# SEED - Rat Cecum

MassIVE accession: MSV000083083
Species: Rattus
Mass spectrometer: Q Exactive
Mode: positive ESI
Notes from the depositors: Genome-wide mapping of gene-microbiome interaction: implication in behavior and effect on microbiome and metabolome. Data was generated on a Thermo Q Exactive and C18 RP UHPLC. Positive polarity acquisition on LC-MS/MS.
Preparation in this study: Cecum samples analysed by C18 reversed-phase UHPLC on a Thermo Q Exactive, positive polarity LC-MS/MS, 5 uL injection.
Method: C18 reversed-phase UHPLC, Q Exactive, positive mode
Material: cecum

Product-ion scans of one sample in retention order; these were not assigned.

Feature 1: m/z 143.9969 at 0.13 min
mz 84.938; rel 3 / mz 84.960; rel 100 / mz 97.008; rel 8 / mz 102.948; rel 2 / mz 102.970; rel 15 / mz 119.951; rel 2 / mz 120.024; rel 28 / mz 120.981; rel 6 / mz 121.966; rel 7 / mz 122.019; rel 43

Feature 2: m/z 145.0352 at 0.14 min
mz 56.086; rel 1 / mz 62.929; rel 3 / mz 84.960; rel 16 / mz 97.008; rel 8 / mz 102.970; rel 3 / mz 121.966; rel 12 / mz 122.019; rel 100 / mz 126.955; rel 2

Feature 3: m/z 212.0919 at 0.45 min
mz 70.065; rel 37 / mz 87.044; rel 27 / mz 101.060; rel 21 / mz 112.039; rel 32 / mz 126.055; rel 33 / mz 152.071; rel 18 / mz 188.925; rel 23 / mz 193.930; rel 31 / mz 194.081; rel 20 / mz 212.090; rel 100

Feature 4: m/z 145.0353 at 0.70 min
mz 72.081; rel 2 / mz 84.960; rel 21 / mz 87.044; rel 2 / mz 97.008; rel 6 / mz 102.970; rel 2 / mz 103.054; rel 4 / mz 104.009; rel 2 / mz 121.966; rel 10 / mz 122.019; rel 100 / mz 145.035; rel 2

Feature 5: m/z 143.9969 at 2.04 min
mz 60.987; rel 2 / mz 78.997; rel 3 / mz 84.960; rel 100 / mz 97.008; rel 19 / mz 102.013; rel 3 / mz 102.970; rel 17 / mz 120.023; rel 46 / mz 120.980; rel 3 / mz 121.966; rel 11 / mz 122.019; rel 57

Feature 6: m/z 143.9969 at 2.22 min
mz 62.929; rel 2 / mz 78.997; rel 6 / mz 84.960; rel 100 / mz 97.008; rel 21 / mz 102.013; rel 6 / mz 102.970; rel 14 / mz 104.008; rel 2 / mz 120.023; rel 55 / mz 121.966; rel 17 / mz 122.019; rel 69

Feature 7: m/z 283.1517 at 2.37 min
mz 70.066; rel 7 / mz 139.890; rel 8 / mz 265.141; rel 16 / mz 283.150; rel 100

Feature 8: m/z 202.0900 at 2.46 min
mz 67.882; rel 2 / mz 92.947; rel 2 / mz 100.073; rel 1 / mz 119.070; rel 2 / mz 143.073; rel 3 / mz 149.140; rel 2 / mz 160.076; rel 100 / mz 161.080; rel 3 / mz 170.060; rel 7 / mz 184.076; rel 2

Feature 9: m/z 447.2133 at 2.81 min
mz 54.907; rel 6 / mz 72.081; rel 100 / mz 89.107; rel 54 / mz 286.810; rel 8 / mz 447.211; rel 14

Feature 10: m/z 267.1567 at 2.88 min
mz 62.980; rel 6 / mz 178.122; rel 13 / mz 187.174; rel 7 / mz 222.113; rel 28 / mz 267.155; rel 100

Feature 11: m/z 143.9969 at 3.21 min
mz 62.930; rel 7 / mz 78.997; rel 9 / mz 84.960; rel 90 / mz 97.008; rel 25 / mz 102.013; rel 9 / mz 102.970; rel 13 / mz 103.955; rel 4 / mz 120.024; rel 70 / mz 121.966; rel 32 / mz 122.019; rel 100

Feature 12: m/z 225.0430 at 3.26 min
mz 81.068; rel 5 / mz 83.008; rel 6 / mz 225.043; rel 100

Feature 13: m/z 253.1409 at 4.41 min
mz 179.114; rel 6 / mz 183.039; rel 6 / mz 253.142; rel 100

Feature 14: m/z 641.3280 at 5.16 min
mz 212.066; rel 35 / mz 224.066; rel 100 / mz 225.069; rel 8 / mz 315.167; rel 12 / mz 337.150; rel 58 / mz 338.153; rel 4 / mz 349.150; rel 7 / mz 446.178; rel 2 / mz 600.184; rel 2 / mz 622.008; rel 2

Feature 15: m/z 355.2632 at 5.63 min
mz 71.905; rel 5 / mz 74.971; rel 6 / mz 95.086; rel 9 / mz 107.085; rel 7 / mz 145.101; rel 12 / mz 161.133; rel 8 / mz 176.802; rel 6 / mz 213.163; rel 14 / mz 337.253; rel 7 / mz 355.264; rel 100

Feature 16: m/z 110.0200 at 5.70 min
mz 67.055; rel 13 / mz 69.045; rel 1 / mz 72.937; rel 3 / mz 77.999; rel 11 / mz 81.070; rel 5 / mz 86.006; rel 1 / mz 87.004; rel 100 / mz 90.948; rel 3 / mz 96.009; rel 10 / mz 97.009; rel 1

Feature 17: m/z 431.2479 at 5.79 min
mz 64.976; rel 8 / mz 395.223; rel 13 / mz 413.236; rel 84 / mz 431.247; rel 100

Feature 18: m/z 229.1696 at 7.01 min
mz 84.964; rel 3 / mz 229.170; rel 100

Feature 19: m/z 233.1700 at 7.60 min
mz 53.953; rel 36 / mz 109.923; rel 48 / mz 148.112; rel 100 / mz 174.128; rel 89

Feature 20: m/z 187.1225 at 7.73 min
mz 88.022; rel 13 / mz 122.964; rel 9 / mz 145.101; rel 2 / mz 187.123; rel 100

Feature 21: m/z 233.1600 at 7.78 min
mz 57.987; rel 35 / mz 145.888; rel 45 / mz 148.112; rel 91 / mz 162.127; rel 76 / mz 174.128; rel 100

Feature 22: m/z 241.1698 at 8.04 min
mz 157.101; rel 10 / mz 241.170; rel 100

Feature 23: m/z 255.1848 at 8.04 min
mz 54.979; rel 5 / mz 96.856; rel 5 / mz 124.138; rel 5 / mz 128.101; rel 5 / mz 255.186; rel 100

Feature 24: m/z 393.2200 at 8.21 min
mz 52.009; rel 3 / mz 90.948; rel 4 / mz 282.249; rel 4 / mz 307.135; rel 6 / mz 309.150; rel 29 / mz 311.168; rel 7 / mz 327.161; rel 16 / mz 329.177; rel 100 / mz 330.182; rel 5 / mz 347.188; rel 27

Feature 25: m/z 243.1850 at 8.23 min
mz 55.947; rel 3 / mz 102.043; rel 4 / mz 184.889; rel 5 / mz 243.185; rel 100

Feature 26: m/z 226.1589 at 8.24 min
mz 55.992; rel 4 / mz 90.976; rel 42 / mz 184.889; rel 5 / mz 203.990; rel 5 / mz 226.159; rel 100

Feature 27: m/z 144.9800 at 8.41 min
mz 62.929; rel 19 / mz 103.955; rel 13 / mz 120.965; rel 2 / mz 121.966; rel 100 / mz 144.982; rel 4

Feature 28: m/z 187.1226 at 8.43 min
mz 88.021; rel 6 / mz 89.071; rel 1 / mz 122.964; rel 5 / mz 159.069; rel 1 / mz 187.123; rel 100

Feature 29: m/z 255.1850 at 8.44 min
mz 50.940; rel 3 / mz 89.122; rel 4 / mz 93.056; rel 4 / mz 201.889; rel 4 / mz 255.185; rel 100

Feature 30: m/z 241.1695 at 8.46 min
mz 165.199; rel 3 / mz 241.169; rel 100

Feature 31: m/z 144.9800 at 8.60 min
mz 62.929; rel 21 / mz 103.955; rel 15 / mz 120.965; rel 2 / mz 121.966; rel 100 / mz 144.982; rel 4

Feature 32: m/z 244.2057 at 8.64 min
mz 52.917; rel 5 / mz 184.889; rel 15 / mz 213.218; rel 10 / mz 244.209; rel 100

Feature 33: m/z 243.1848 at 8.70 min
mz 56.967; rel 3 / mz 58.020; rel 2 / mz 63.941; rel 3 / mz 184.889; rel 13 / mz 235.091; rel 3 / mz 243.185; rel 100

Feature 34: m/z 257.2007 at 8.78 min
mz 60.078; rel 2 / mz 72.890; rel 2 / mz 87.977; rel 2 / mz 156.917; rel 2 / mz 173.989; rel 2 / mz 182.140; rel 2 / mz 198.127; rel 3 / mz 233.900; rel 3 / mz 257.201; rel 100

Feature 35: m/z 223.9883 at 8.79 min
mz 155.975; rel 100

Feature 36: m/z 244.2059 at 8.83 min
mz 201.138; rel 6 / mz 244.208; rel 100

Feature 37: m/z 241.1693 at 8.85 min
mz 186.992; rel 2 / mz 241.170; rel 100

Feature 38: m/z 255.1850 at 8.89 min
mz 117.010; rel 2 / mz 231.901; rel 2 / mz 255.185; rel 100

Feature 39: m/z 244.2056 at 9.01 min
mz 61.901; rel 4 / mz 66.932; rel 4 / mz 202.158; rel 5 / mz 244.208; rel 100

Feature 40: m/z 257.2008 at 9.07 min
mz 90.106; rel 2 / mz 115.964; rel 2 / mz 173.988; rel 3 / mz 257.201; rel 100

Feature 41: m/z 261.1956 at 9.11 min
mz 202.159; rel 17 / mz 261.196; rel 100

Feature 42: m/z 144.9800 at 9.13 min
mz 62.929; rel 20 / mz 88.076; rel 1 / mz 103.956; rel 13 / mz 120.965; rel 2 / mz 121.966; rel 100 / mz 122.964; rel 1 / mz 144.982; rel 3

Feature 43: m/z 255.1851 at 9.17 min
mz 113.964; rel 2 / mz 255.185; rel 100

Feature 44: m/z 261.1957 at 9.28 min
mz 202.159; rel 12 / mz 261.196; rel 100

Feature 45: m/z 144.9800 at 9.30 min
mz 62.929; rel 19 / mz 103.956; rel 13 / mz 120.965; rel 2 / mz 121.966; rel 100 / mz 144.982; rel 4

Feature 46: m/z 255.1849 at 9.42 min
mz 50.991; rel 2 / mz 156.930; rel 3 / mz 246.210; rel 3 / mz 255.185; rel 100

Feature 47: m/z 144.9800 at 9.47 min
mz 62.929; rel 18 / mz 103.956; rel 12 / mz 120.965; rel 3 / mz 121.966; rel 100 / mz 144.982; rel 4

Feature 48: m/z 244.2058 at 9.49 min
mz 52.013; rel 7 / mz 101.960; rel 9 / mz 195.915; rel 10 / mz 244.208; rel 100

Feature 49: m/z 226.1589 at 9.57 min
mz 144.933; rel 3 / mz 226.159; rel 100

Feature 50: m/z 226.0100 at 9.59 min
mz 77.901; rel 83 / mz 109.968; rel 100 / mz 158.971; rel 100

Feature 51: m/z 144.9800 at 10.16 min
mz 62.929; rel 17 / mz 103.956; rel 11 / mz 121.966; rel 100 / mz 144.982; rel 3

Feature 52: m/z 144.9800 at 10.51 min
mz 53.033; rel 1 / mz 62.929; rel 17 / mz 97.090; rel 2 / mz 103.956; rel 16 / mz 121.966; rel 100 / mz 144.982; rel 2

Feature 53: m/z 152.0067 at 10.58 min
mz 60.029; rel 4 / mz 83.995; rel 6 / mz 88.004; rel 100 / mz 89.002; rel 8 / mz 97.010; rel 34 / mz 100.014; rel 7 / mz 115.964; rel 8 / mz 133.975; rel 6

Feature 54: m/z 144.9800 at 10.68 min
mz 52.929; rel 2 / mz 53.001; rel 1 / mz 62.929; rel 18 / mz 88.976; rel 1 / mz 103.956; rel 11 / mz 115.035; rel 2 / mz 120.965; rel 3 / mz 121.966; rel 100 / mz 144.983; rel 3

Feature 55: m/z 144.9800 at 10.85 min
mz 62.929; rel 18 / mz 103.956; rel 16 / mz 121.966; rel 100 / mz 130.869; rel 2 / mz 144.983; rel 3

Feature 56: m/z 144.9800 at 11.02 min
mz 62.929; rel 19 / mz 103.956; rel 12 / mz 121.966; rel 100 / mz 125.073; rel 2 / mz 144.983; rel 4

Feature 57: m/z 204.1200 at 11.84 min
mz 72.937; rel 7 / mz 90.948; rel 2 / mz 112.967; rel 13 / mz 113.964; rel 100 / mz 122.071; rel 7 / mz 130.977; rel 4 / mz 131.974; rel 38 / mz 154.990; rel 7 / mz 163.098; rel 3 / mz 187.098; rel 3
